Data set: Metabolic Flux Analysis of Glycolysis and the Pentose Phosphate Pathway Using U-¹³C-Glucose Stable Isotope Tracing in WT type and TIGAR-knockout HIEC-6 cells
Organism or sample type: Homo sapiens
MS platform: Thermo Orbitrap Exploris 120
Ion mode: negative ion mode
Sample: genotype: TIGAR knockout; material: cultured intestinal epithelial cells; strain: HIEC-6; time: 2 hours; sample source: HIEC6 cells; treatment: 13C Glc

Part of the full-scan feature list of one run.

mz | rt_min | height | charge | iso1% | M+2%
317.9768 | 1.99 | 1.9e5 | - | - | -
114.9496 | 1.99 | 1.8e5 | - | - | -
116.9725 | 2.01 | 3.5e5 | - | - | -
201.0255 | 2.02 | 5.6e5 | 1 | 8 | -
116.9725 | 2.03 | 3.5e5 | - | - | -
211.9292 | 2.03 | 2.3e5 | - | - | -
85.0043 | 2.04 | 2.6e5 | - | - | -
158.9391 | 2.05 | 1.3e6 | - | - | -
114.9493 | 2.05 | 2.0e5 | - | - | -
255.0978 | 2.06 | 4.8e5 | 1 | 12 | -
182.0129 | 2.06 | 3.4e5 | - | - | -
85.0043 | 2.06 | 3.0e5 | - | - | -
168.8362 | 2.07 | 3.2e5 | - | - | -
191.9838 | 2.08 | 3.9e5 | - | - | -
158.9391 | 2.11 | 1.8e6 | - | - | -
342.0349 | 2.12 | 2.0e5 | - | - | -
141.0170 | 2.13 | 1.3e6 | - | - | -
190.0996 | 2.13 | 5.2e5 | - | - | -
114.9493 | 2.13 | 3.1e5 | - | - | -
321.0388 | 2.13 | 4.2e5 | - | - | -
322.0609 | 2.13 | 3.5e5 | 1 | 20 | -
341.0314 | 2.14 | 1.2e6 | - | - | -
72.0091 | 2.14 | 8.4e5 | - | - | -
115.9207 | 2.14 | 8.1e5 | - | - | -
168.9894 | 2.14 | 4.6e5 | - | - | -
282.0081 | 2.14 | 3.4e5 | - | - | -
218.1034 | 2.14 | 2.9e5 | - | - | -
236.9528 | 2.14 | 2.3e5 | - | - | -
301.9332 | 2.14 | 2.3e5 | - | - | -
421.0472 | 2.14 | 2.3e5 | - | - | -
715.1537 | 2.14 | 2.1e5 | - | - | -
306.0833 | 2.14 | 1.8e5 | 1 | 23 | -
197.1547 | 2.14 | 1.8e5 | 1 | 20 | -
100.9336 | 2.14 | 1.4e6 | - | - | -
299.9355 | 2.14 | 4.7e5 | - | - | -
297.9386 | 2.14 | 3.8e5 | 1 | 11 | -
299.0210 | 2.14 | 3.7e5 | 1 | 20 | -
632.1524 | 2.14 | 3.4e5 | - | - | -
538.1936 | 2.14 | 3.2e5 | 1 | 34 | -
118.9269 | 2.14 | 2.2e5 | - | - | -
159.9392 | 2.15 | 9.3e5 | - | - | -
550.1494 | 2.15 | 7.9e5 | - | - | -
385.0704 | 2.15 | 4.7e5 | 1 | 20 | 32
449.0636 | 2.15 | 3.5e5 | 1 | 21 | -
247.0781 | 2.15 | 3.2e5 | - | - | -
201.9966 | 2.15 | 2.4e5 | - | - | -
293.1754 | 2.15 | 2.3e5 | - | - | -
446.0891 | 2.15 | 1.8e6 | 1 | 16 | 4
249.0493 | 2.15 | 1.7e6 | 1 | 10 | -
551.1470 | 2.15 | 1.5e6 | 1 | 25 | 7
115.9208 | 2.15 | 1.0e6 | - | - | -
280.0125 | 2.15 | 9.4e5 | - | - | -
445.0915 | 2.15 | 8.8e5 | - | - | -
136.8917 | 2.15 | 6.9e5 | - | - | -
117.9287 | 2.15 | 6.4e5 | - | - | -
433.1357 | 2.15 | 5.4e5 | 1 | 21 | -
633.1502 | 2.15 | 4.9e5 | 1 | 38 | 15
367.1065 | 2.15 | 4.4e5 | 1 | 20 | 10
528.0919 | 2.15 | 3.1e5 | 1 | 31 | -
738.2089 | 2.15 | 2.0e5 | 1 | 65 | -
201.0710 | 2.15 | 2.0e5 | - | - | -
411.1411 | 2.15 | 1.9e5 | 1 | 20 | -
737.2103 | 2.15 | 1.8e5 | - | - | -
296.9367 | 2.15 | 1.7e5 | - | - | -
115.0401 | 2.15 | 6.3e5 | - | - | -
319.9616 | 2.15 | 5.3e5 | 1 | 15 | 39
99.9258 | 2.15 | 2.9e5 | - | - | -
281.0104 | 2.15 | 2.6e5 | - | - | -
620.1965 | 2.15 | 2.1e5 | - | - | -
447.0861 | 2.15 | 2.1e5 | 1 | 38 | -
141.9286 | 2.15 | 2.0e5 | - | - | -
134.0472 | 2.15 | 2.0e5 | - | - | -
427.1187 | 2.15 | 1.8e5 | 1 | 27 | -
101.9338 | 2.15 | 1.7e5 | - | - | -
820.2123 | 2.15 | 1.7e5 | 1 | 68 | 31
425.0459 | 2.15 | 1.7e5 | - | - | -
340.0336 | 2.16 | 6.8e5 | - | - | -
222.0303 | 2.16 | 6.3e5 | 1 | 11 | 54
298.1297 | 2.16 | 2.5e5 | 1 | 20 | -
527.0946 | 2.16 | 2.5e5 | - | - | -
135.8948 | 2.16 | 2.5e5 | - | - | -
515.1388 | 2.16 | 2.4e5 | - | - | -
120.0316 | 2.16 | 2.1e5 | - | - | -
71.0502 | 2.16 | 1.9e5 | - | - | -
161.9356 | 2.16 | 3.7e5 | - | - | -
342.0289 | 2.16 | 3.1e5 | - | - | -
136.8920 | 2.17 | 4.8e5 | - | - | -
164.0677 | 2.17 | 1.7e5 | - | - | -
316.9871 | 2.18 | 2.6e5 | - | - | -
142.9250 | 2.18 | 7.5e5 | - | - | -
134.8949 | 2.19 | 1.2e6 | - | - | -
238.9128 | 2.19 | 5.5e5 | - | - | -
304.9791 | 2.19 | 3.3e5 | - | - | -
168.8362 | 2.20 | 3.9e5 | - | - | -
114.9493 | 2.20 | 3.1e5 | - | - | -
142.9250 | 2.21 | 5.8e5 | - | - | -
141.0169 | 2.21 | 1.6e6 | - | - | -
168.8362 | 2.21 | 3.9e5 | - | - | -
85.0043 | 2.23 | 3.4e5 | - | - | -
191.9838 | 2.23 | 3.4e5 | - | - | -
412.1048 | 2.25 | 4.4e5 | - | - | -
483.1781 | 2.25 | 2.4e5 | - | - | -
317.1483 | 2.25 | 5.5e5 | - | - | -
388.0604 | 2.25 | 3.5e5 | - | - | -
411.1071 | 2.25 | 1.8e5 | - | - | -
243.0622 | 2.26 | 6.6e5 | 1 | 13 | -
114.9341 | 2.26 | 3.4e5 | - | - | -
343.1724 | 2.26 | 2.0e5 | - | - | -
246.0282 | 2.26 | 7.8e5 | - | - | -
188.0460 | 2.26 | 5.2e5 | - | - | -
293.0425 | 2.26 | 3.9e5 | - | - | -
158.9391 | 2.27 | 1.5e6 | - | - | -
460.1234 | 2.27 | 3.7e5 | - | - | -
613.2001 | 2.27 | 2.7e5 | - | - | -
336.1101 | 2.27 | 1.9e5 | - | - | -
100.9336 | 2.27 | 1.3e6 | - | - | -
146.9660 | 2.27 | 1.0e6 | - | - | -
215.0649 | 2.27 | 9.2e5 | 1 | 9 | -
115.9207 | 2.27 | 9.1e5 | - | - | -
317.1017 | 2.27 | 7.9e5 | 1 | 15 | 40
448.1963 | 2.27 | 7.8e5 | - | - | -
117.9287 | 2.27 | 7.4e5 | - | - | -
265.0366 | 2.27 | 5.6e5 | 1 | 13 | -
203.0866 | 2.27 | 5.4e5 | - | - | -
381.0950 | 2.27 | 4.8e5 | 1 | 11 | -
530.1994 | 2.27 | 4.7e5 | - | - | -
263.9542 | 2.27 | 2.7e5 | - | - | -
240.9921 | 2.27 | 2.6e5 | - | - | -
450.1908 | 2.27 | 2.6e5 | 1 | 25 | 23
272.0990 | 2.27 | 2.6e5 | - | - | -
308.0447 | 2.27 | 2.4e5 | - | - | -
316.8901 | 2.27 | 2.3e5 | 1 | 30 | -
696.2293 | 2.27 | 2.2e5 | - | - | -
684.2738 | 2.27 | 2.1e5 | 1 | 41 | -
153.0306 | 2.27 | 1.9e5 | - | - | -
436.2405 | 2.27 | 1.8e5 | - | - | -
377.1227 | 2.28 | 1.2e6 | - | - | -
202.0788 | 2.28 | 7.6e5 | 1 | 17 | -
531.1969 | 2.28 | 6.2e5 | 1 | 26 | 7
285.9772 | 2.28 | 5.6e5 | - | - | -
195.9058 | 2.28 | 4.2e5 | - | - | -
265.9512 | 2.28 | 3.3e5 | - | - | -
359.1500 | 2.28 | 3.0e5 | - | - | -
222.9816 | 2.28 | 2.6e5 | - | - | -
201.0710 | 2.28 | 2.3e5 | 1 | 24 | 24
202.0383 | 2.28 | 2.2e5 | - | - | -
287.9743 | 2.28 | 1.9e5 | - | - | -
683.2759 | 2.28 | 1.7e5 | - | - | -
307.0472 | 2.28 | 1.5e6 | 1 | 14 | -
209.1547 | 2.28 | 7.0e5 | 1 | 19 | -
365.1669 | 2.28 | 4.1e5 | 1 | 22 | -
299.1378 | 2.28 | 4.1e5 | 1 | 14 | -
253.1445 | 2.28 | 3.4e5 | - | - | -
353.0781 | 2.28 | 3.4e5 | - | - | -
265.1479 | 2.28 | 3.2e5 | 1 | 11 | -
293.1754 | 2.28 | 3.1e5 | - | - | -
247.0260 | 2.28 | 2.6e5 | - | - | -
355.0733 | 2.28 | 1.8e5 | - | - | -
117.9287 | 2.29 | 7.1e5 | - | - | -
306.0493 | 2.29 | 6.4e5 | 1 | 15 | -
379.1179 | 2.29 | 4.5e5 | - | - | -
248.0237 | 2.29 | 3.4e5 | 1 | 14 | 17
612.2023 | 2.29 | 2.7e5 | - | - | -
262.9525 | 2.29 | 2.5e5 | - | - | -
213.0938 | 2.29 | 2.5e5 | - | - | -
447.1701 | 2.29 | 2.2e5 | - | - | -
190.0430 | 2.29 | 1.8e5 | - | - | -
288.0766 | 2.29 | 4.0e5 | - | - | -
459.1259 | 2.29 | 2.7e5 | - | - | -
236.1054 | 2.29 | 1.7e5 | - | - | -
542.1264 | 2.30 | 1.9e5 | 1 | 36 | -
117.9287 | 2.30 | 5.5e5 | - | - | -
159.9392 | 2.33 | 7.2e5 | - | - | -
158.9391 | 2.34 | 1.8e6 | - | - | -
143.9914 | 2.35 | 1.9e5 | - | - | -
141.0169 | 2.36 | 1.7e6 | - | - | -
211.9292 | 2.37 | 2.1e5 | - | - | -
168.8362 | 2.38 | 4.8e5 | - | - | -
242.0782 | 2.38 | 2.5e5 | 1 | 13 | -
141.0169 | 2.39 | 1.7e6 | - | - | -
158.9391 | 2.39 | 1.7e6 | - | - | -
170.8332 | 2.39 | 7.3e5 | - | - | -
165.8373 | 2.39 | 2.6e5 | - | - | -
174.8292 | 2.39 | 1.7e5 | - | - | -
163.8403 | 2.40 | 2.5e5 | - | - | -
168.8362 | 2.41 | 4.1e5 | - | - | -
248.9512 | 2.41 | 2.6e5 | - | - | -
214.0155 | 2.42 | 4.1e5 | 1 | 9 | -
149.9191 | 2.42 | 1.8e5 | - | - | -
216.9901 | 2.43 | 5.3e5 | - | - | -
125.8747 | 2.43 | 3.2e5 | - | - | -
168.0246 | 2.43 | 1.9e5 | - | - | -
132.0125 | 2.43 | 1.7e6 | - | - | -
166.0179 | 2.43 | 6.5e5 | - | - | -
287.0142 | 2.43 | 4.5e5 | 1 | 12 | -
260.8834 | 2.44 | 5.7e5 | - | - | -
381.9709 | 2.44 | 2.8e5 | - | - | -
285.0892 | 2.44 | 8.6e5 | 1 | 11 | 5
357.9264 | 2.44 | 4.9e5 | - | - | -
453.0443 | 2.44 | 2.9e5 | 1 | 16 | -
321.9498 | 2.44 | 2.0e5 | - | - | -
275.0370 | 2.44 | 1.8e5 | - | - | -
272.0990 | 2.44 | 1.8e5 | - | - | -
212.0904 | 2.45 | 1.4e6 | - | - | -
380.0459 | 2.45 | 8.9e5 | 1 | 14 | 7
125.8747 | 2.45 | 4.8e5 | - | - | -
285.9772 | 2.45 | 3.5e5 | - | - | -
288.0766 | 2.45 | 3.1e5 | 1 | 12 | -
531.1968 | 2.45 | 2.0e5 | 1 | 24 | -
258.9582 | 2.45 | 1.7e6 | - | - | -
224.9067 | 2.45 | 1.2e6 | 1 | 6 | 35
307.0472 | 2.45 | 1.1e6 | - | - | -
260.9553 | 2.45 | 1.1e6 | 1 | 8 | -
117.9287 | 2.45 | 6.6e5 | - | - | -
451.1190 | 2.45 | 6.5e5 | - | - | -
377.1228 | 2.45 | 6.1e5 | - | - | -
209.1547 | 2.45 | 5.4e5 | 1 | 17 | -
317.1017 | 2.45 | 4.9e5 | - | - | -
320.0249 | 2.45 | 4.7e5 | 1 | 11 | -
262.8804 | 2.45 | 4.3e5 | - | - | -
188.0460 | 2.45 | 3.0e5 | - | - | -
293.1754 | 2.45 | 2.5e5 | 1 | 21 | -
189.9711 | 2.45 | 2.4e5 | - | - | -
353.0783 | 2.45 | 2.2e5 | - | - | -
379.1177 | 2.45 | 2.0e5 | - | - | -
319.0972 | 2.45 | 1.9e5 | - | - | -
359.9233 | 2.45 | 1.8e5 | - | - | -
354.0762 | 2.46 | 1.4e6 | 1 | 12 | 30
306.0493 | 2.46 | 3.8e5 | 1 | 14 | 44
215.0648 | 2.46 | 3.6e5 | - | - | -
253.1445 | 2.46 | 3.0e5 | - | - | -
283.0027 | 2.46 | 3.0e5 | - | - | -
247.0260 | 2.46 | 2.7e5 | - | - | -
448.1963 | 2.46 | 2.6e5 | - | - | -
222.9816 | 2.46 | 2.5e5 | - | - | -
208.0560 | 2.46 | 2.4e5 | - | - | -
460.1235 | 2.46 | 2.4e5 | - | - | -
263.9542 | 2.46 | 1.8e5 | - | - | -
283.1639 | 2.46 | 1.5e6 | 1 | 13 | -
212.0904 | 2.46 | 1.5e6 | 1 | 10 | -
356.0013 | 2.46 | 1.1e6 | 1 | 10 | 39
449.1940 | 2.46 | 8.2e5 | 1 | 16 | -
265.0366 | 2.46 | 3.5e5 | 1 | 18 | -
265.9512 | 2.46 | 2.0e5 | - | - | -
89.0244 | 2.46 | 1.9e5 | - | - | -
338.9951 | 2.46 | 1.8e5 | - | - | -
381.0950 | 2.46 | 1.7e5 | - | - | -
100.9336 | 2.47 | 9.7e5 | - | - | -
248.0237 | 2.47 | 2.4e5 | - | - | -
131.0844 | 2.47 | 1.7e5 | - | - | -
115.9207 | 2.47 | 6.9e5 | - | - | -
202.0788 | 2.47 | 6.5e5 | - | - | -
246.0282 | 2.47 | 5.6e5 | - | - | -
356.1591 | 2.47 | 5.5e5 | 1 | 21 | -
94.9808 | 2.47 | 3.8e5 | - | - | -
522.1890 | 2.47 | 3.2e5 | 1 | 17 | -
521.1915 | 2.47 | 2.0e5 | - | - | -
524.1139 | 2.47 | 1.9e5 | 1 | 27 | -
201.0709 | 2.47 | 1.8e5 | - | - | -
192.9114 | 2.47 | 1.8e5 | - | - | -
171.0775 | 2.47 | 1.8e5 | - | - | -
427.0712 | 2.48 | 3.0e5 | 1 | 18 | -
390.0969 | 2.48 | 2.7e5 | - | - | -
159.0928 | 2.48 | 4.0e5 | 1 | 12 | -
261.0412 | 2.48 | 3.4e5 | 1 | 16 | -
316.8901 | 2.48 | 2.0e5 | - | - | -
146.9660 | 2.48 | 5.4e5 | - | - | -
116.0506 | 2.48 | 3.9e5 | - | - | -
429.1543 | 2.48 | 3.9e5 | 1 | 30 | -
331.9535 | 2.48 | 3.2e5 | 1 | 13 | 70
358.0842 | 2.48 | 2.4e5 | - | - | -
288.0602 | 2.48 | 2.0e5 | - | - | -
141.0171 | 2.49 | 1.2e6 | - | - | -
285.0855 | 2.49 | 5.6e5 | 1 | 17 | -
225.0645 | 2.49 | 4.5e5 | 1 | 11 | -
168.9894 | 2.49 | 4.2e5 | - | - | -
319.0231 | 2.49 | 2.5e5 | - | - | -
117.9287 | 2.50 | 5.3e5 | - | - | -
85.0043 | 2.50 | 3.6e5 | - | - | -
307.0676 | 2.50 | 2.0e5 | - | - | -
165.8373 | 2.51 | 2.7e5 | - | - | -
141.0169 | 2.52 | 1.6e6 | - | - | -
170.8332 | 2.52 | 7.7e5 | - | - | -
168.8362 | 2.52 | 5.1e5 | - | - | -
172.8301 | 2.52 | 4.2e5 | 1 | 12 | 40
114.9493 | 2.52 | 3.0e5 | - | - | -
191.9838 | 2.53 | 4.0e5 | - | - | -
141.0169 | 2.54 | 1.7e6 | - | - | -
158.9391 | 2.54 | 1.7e6 | - | - | -
146.0459 | 2.54 | 7.1e5 | - | - | -
147.0676 | 2.55 | 3.0e5 | 1 | 11 | -
256.0593 | 2.55 | 2.6e5 | 1 | 9 | 32
146.0459 | 2.56 | 8.9e5 | 1 | 7 | -
102.0197 | 2.56 | 4.6e5 | - | - | -
191.9838 | 2.56 | 4.5e5 | - | - | -
154.9474 | 2.56 | 1.8e5 | - | - | -
251.0972 | 2.56 | 1.8e6 | 1 | 10 | 4
281.1078 | 2.56 | 1.6e6 | 1 | 13 | 5
289.1306 | 2.56 | 1.2e6 | 1 | 15 | -
132.0125 | 2.56 | 8.4e5 | - | - | -
263.0972 | 2.56 | 8.2e5 | 1 | 13 | 5
233.0866 | 2.56 | 6.7e5 | 1 | 14 | 5
153.0670 | 2.56 | 6.6e5 | 1 | 9 | -
217.1095 | 2.56 | 5.6e5 | 1 | 12 | -
201.0255 | 2.56 | 5.1e5 | - | - | -
147.0676 | 2.56 | 3.9e5 | 1 | 8 | -
100.9336 | 2.57 | 6.9e5 | - | - | -
238.0947 | 2.57 | 6.2e5 | - | - | -
145.0529 | 2.57 | 4.5e5 | - | - | -
233.0780 | 2.57 | 2.3e5 | 1 | 8 | 13
143.0462 | 2.57 | 1.9e5 | - | - | -
274.0714 | 2.57 | 3.8e5 | - | - | -
141.0169 | 2.58 | 1.9e6 | - | - | -
357.0616 | 2.58 | 2.8e5 | 1 | 22 | -
168.8362 | 2.59 | 2.0e5 | - | - | -
170.8332 | 2.59 | 7.1e5 | - | - | -
116.9725 | 2.59 | 2.7e5 | - | - | -
117.9287 | 2.60 | 3.9e5 | - | - | -
304.9790 | 2.60 | 1.9e5 | - | - | -
158.9391 | 2.60 | 1.4e6 | - | - | -
135.8948 | 2.60 | 1.7e5 | - | - | -
146.9660 | 2.61 | 5.5e5 | - | - | -
144.8663 | 2.61 | 1.7e5 | - | - | -
170.8332 | 2.62 | 8.9e5 | - | - | -
114.9493 | 2.62 | 2.3e5 | - | - | -
317.9768 | 2.62 | 2.3e5 | - | - | -
143.9915 | 2.62 | 2.2e5 | - | - | -
119.9470 | 2.62 | 2.0e5 | - | - | -
117.9287 | 2.64 | 4.1e5 | - | - | -
163.8403 | 2.64 | 3.4e5 | - | - | -
211.9292 | 2.64 | 3.2e5 | - | - | -
168.8362 | 2.65 | 6.0e5 | - | - | -
282.0844 | 2.65 | 3.9e5 | 1 | 12 | -
158.9391 | 2.67 | 1.7e6 | - | - | -
170.8332 | 2.67 | 9.2e5 | - | - | -
114.9493 | 2.67 | 3.1e5 | - | - | -
156.0780 | 2.68 | 2.8e5 | - | - | -
151.0612 | 2.68 | 2.2e5 | - | - | -
206.0024 | 2.69 | 5.2e5 | - | - | -
324.0058 | 2.69 | 3.8e5 | 1 | 12 | -
215.0231 | 2.69 | 3.2e5 | - | - | -
389.9890 | 2.69 | 1.5e6 | 1 | 8 | 40
230.0468 | 2.69 | 1.3e6 | - | - | -
414.0334 | 2.69 | 9.8e5 | 1 | 11 | 10
233.0214 | 2.69 | 9.1e5 | 1 | 8 | 6
325.0036 | 2.69 | 9.0e5 | 1 | 10 | -
100.9336 | 2.69 | 6.2e5 | - | - | -
263.9846 | 2.69 | 4.8e5 | 1 | 10 | 46
413.0356 | 2.69 | 3.7e5 | - | - | -
240.9380 | 2.69 | 3.2e5 | - | - | -
283.9076 | 2.69 | 3.2e5 | - | - | -
503.0633 | 2.69 | 3.1e5 | 1 | 22 | -
100.0404 | 2.69 | 2.8e5 | - | - | -
264.9824 | 2.69 | 2.5e5 | - | - | -
306.0330 | 2.69 | 2.4e5 | 1 | 18 | -
353.0145 | 2.69 | 2.1e5 | - | - | -
496.0362 | 2.69 | 1.9e5 | 1 | 41 | -
207.9995 | 2.69 | 1.8e5 | - | - | -
158.9391 | 2.70 | 1.8e6 | - | - | -
319.0768 | 2.70 | 1.6e6 | 1 | 12 | 9
207.0978 | 2.70 | 1.5e6 | 1 | 6 | -
300.9591 | 2.70 | 4.1e5 | 1 | 8 | 37
115.9207 | 2.70 | 4.0e5 | - | - | -
303.9337 | 2.70 | 3.9e5 | - | - | -
128.0353 | 2.70 | 3.4e5 | 1 | 9 | -
238.9128 | 2.70 | 3.2e5 | - | - | -
204.0878 | 2.70 | 3.2e5 | 1 | 10 | 13
281.9106 | 2.70 | 2.9e5 | - | - | -
280.9086 | 2.70 | 2.8e5 | - | - | -
176.0839 | 2.70 | 2.4e5 | - | - | -
388.9912 | 2.70 | 2.1e5 | - | - | -
298.1296 | 2.70 | 1.8e5 | 1 | 24 | -
282.9930 | 2.70 | 2.9e5 | 1 | 11 | -
307.0231 | 2.71 | 1.9e5 | - | - | -
117.9287 | 2.71 | 4.9e5 | - | - | -
168.9893 | 2.71 | 3.6e5 | - | - | -
135.8948 | 2.71 | 2.3e5 | - | - | -
326.0012 | 2.71 | 1.8e5 | - | - | -
142.9249 | 2.71 | 3.0e5 | - | - | -
158.9391 | 2.72 | 1.8e6 | - | - | -
201.0255 | 2.73 | 4.6e5 | - | - | -
88.0404 | 2.74 | 3.5e5 | - | - | -
142.9250 | 2.74 | 2.5e5 | - | - | -
168.8362 | 2.75 | 6.4e5 | - | - | -
182.0129 | 2.75 | 6.1e5 | - | - | -
165.8373 | 2.75 | 3.2e5 | - | - | -
89.0244 | 2.75 | 3.2e5 | - | - | -
174.8291 | 2.75 | 2.1e5 | - | - | -
236.9713 | 2.75 | 1.4e6 | - | - | -
172.8302 | 2.75 | 4.6e5 | - | - | -
191.9838 | 2.76 | 5.3e5 | - | - | -
190.9860 | 2.76 | 2.1e5 | - | - | -
163.8403 | 2.76 | 3.4e5 | - | - | -
130.0509 | 2.76 | 1.8e5 | - | - | -
300.1065 | 2.77 | 1.8e5 | 1 | 18 | -
146.0823 | 2.78 | 2.6e5 | - | - | -
174.0375 | 2.78 | 2.9e5 | - | - | -
130.0510 | 2.79 | 3.0e5 | - | - | -
207.0582 | 2.80 | 8.5e5 | - | - | -
204.9652 | 2.80 | 2.0e5 | - | - | -
